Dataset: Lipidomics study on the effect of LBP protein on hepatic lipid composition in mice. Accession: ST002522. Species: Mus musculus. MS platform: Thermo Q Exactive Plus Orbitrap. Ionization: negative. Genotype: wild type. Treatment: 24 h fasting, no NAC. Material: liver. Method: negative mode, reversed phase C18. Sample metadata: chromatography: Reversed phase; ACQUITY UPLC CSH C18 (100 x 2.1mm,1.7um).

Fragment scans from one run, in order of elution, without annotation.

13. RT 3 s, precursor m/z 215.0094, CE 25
dominant (>40%): 215.009
minor (<10%): 186.897

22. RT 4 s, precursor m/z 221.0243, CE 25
dominant (>40%): 221.024; 177.034
intermediate (10-40%): 133.043
minor (<10%): 152.047; 177.093; 101.012; 147.834

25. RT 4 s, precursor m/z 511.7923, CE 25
dominant (>40%): 190.928; 436.151; 173.926
intermediate (10-40%): 230.953; 449.089; 225.143; 135.121

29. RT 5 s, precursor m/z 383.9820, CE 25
dominant (>40%): 338.985; 294.997
intermediate (10-40%): 266.242; 100.868

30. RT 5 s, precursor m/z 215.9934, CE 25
dominant (>40%): 215.993
intermediate (10-40%): 157.862; 125.872
minor (<10%): 144.009; 122.893; 170.870; 126.880

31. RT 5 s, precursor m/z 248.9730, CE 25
dominant (>40%): 248.973
minor (<10%): 204.897; 112.985

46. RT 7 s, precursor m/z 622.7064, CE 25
dominant (>40%): 301.224
intermediate (10-40%): 168.055; 163.874; 238.770; 400.092; 90.089; 449.244

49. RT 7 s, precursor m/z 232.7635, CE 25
dominant (>40%): 134.864; 132.867; 232.763
minor (<10%): 159.065; 188.943; 100.925; 97.065; 116.920; 145.923; 176.942

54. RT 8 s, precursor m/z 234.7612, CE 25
dominant (>40%): 134.864; 234.761; 136.862
intermediate (10-40%): 132.867
minor (<10%): 190.841; 109.967

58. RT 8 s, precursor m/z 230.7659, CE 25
dominant (>40%): 132.867
intermediate (10-40%): 230.766
minor (<10%): 184.950; 144.911; 221.852; 103.108

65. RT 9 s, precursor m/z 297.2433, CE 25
dominant (>40%): 297.243
minor (<10%): 213.842

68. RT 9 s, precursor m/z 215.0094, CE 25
dominant (>40%): 215.009
minor (<10%): 215.128; 215.059; 214.961; 214.970
